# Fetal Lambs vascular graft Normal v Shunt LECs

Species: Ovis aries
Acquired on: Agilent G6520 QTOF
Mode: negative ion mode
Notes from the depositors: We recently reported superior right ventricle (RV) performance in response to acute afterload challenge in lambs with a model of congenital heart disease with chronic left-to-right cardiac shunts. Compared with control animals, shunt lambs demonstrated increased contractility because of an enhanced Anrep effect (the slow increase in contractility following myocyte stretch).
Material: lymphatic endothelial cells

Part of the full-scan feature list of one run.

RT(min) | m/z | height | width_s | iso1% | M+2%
0.68 | 249.016 | 5.9e3 | 12 | - | -
0.98 | 248.975 | 1.5e4 | 10 | - | -
1.42 | 248.972 | 1.6e4 | 27 | - | -
1.63 | 982.993 | 2.6e4 | 12 | 22 | 4
1.63 | 281.248 | 9.8e3 | 14 | - | -
1.63 | 996.011 | 7.2e3 | 12 | - | -
1.63 | 283.264 | 6.6e3 | 16 | 24 | -
1.68 | 221.024 | 8.0e3 | 11 | 8 | -
1.70 | 336.327 | 9.2e3 | 6 | 26 | -
1.70 | 201.025 | 5.4e3 | 12 | - | -
1.72 | 240.969 | 8.0e3 | 13 | - | -
1.73 | 955.971 | 2.4e4 | 12 | 21 | 35
1.73 | 279.232 | 5.9e3 | 13 | - | -
1.75 | 1015.983 | 9.1e3 | 12 | 27 | -
1.82 | 207.068 | 7.1e3 | 20 | - | -
1.83 | 980.018 | 3.8e5 | 54 | 21 | -
1.83 | 175.043 | 1.9e4 | 22 | 12 | 6
1.90 | 188.939 | 1.3e4 | 13 | - | -
1.92 | 966.001 | 1.5e5 | 28 | - | -
1.93 | 122.967 | 6.3e3 | 15 | - | -
1.95 | 141.017 | 5.9e3 | 24 | - | -
2.02 | 368.119 | 2.0e4 | 6 | - | -
2.02 | 371.134 | 7.5e3 | 6 | 14 | -
2.03 | 367.105 | 6.6e4 | 6 | - | -
2.03 | 369.120 | 5.7e4 | 6 | 16 | -
2.03 | 366.108 | 1.5e4 | 6 | - | -
2.03 | 215.032 | 9.8e3 | 8 | - | -
2.03 | 341.109 | 8.1e3 | 15 | 17 | -
2.03 | 171.006 | 6.0e3 | 16 | - | -
2.05 | 181.071 | 7.0e4 | 23 | 7 | 2
2.05 | 316.116 | 7.5e3 | 13 | - | -
2.07 | 161.045 | 1.7e4 | 26 | - | -
2.07 | 201.037 | 1.2e4 | 15 | 9 | -
2.07 | 113.024 | 1.1e4 | 27 | 7 | -
2.07 | 225.061 | 5.5e3 | 10 | 15 | -
2.08 | 179.056 | 2.1e5 | 21 | 7 | -
2.08 | 239.076 | 2.2e4 | 13 | 11 | 12
2.08 | 242.079 | 8.7e3 | 16 | - | -
2.08 | 88.041 | 6.1e3 | 16 | - | -
2.10 | 580.257 | 6.2e3 | 14 | 28 | -
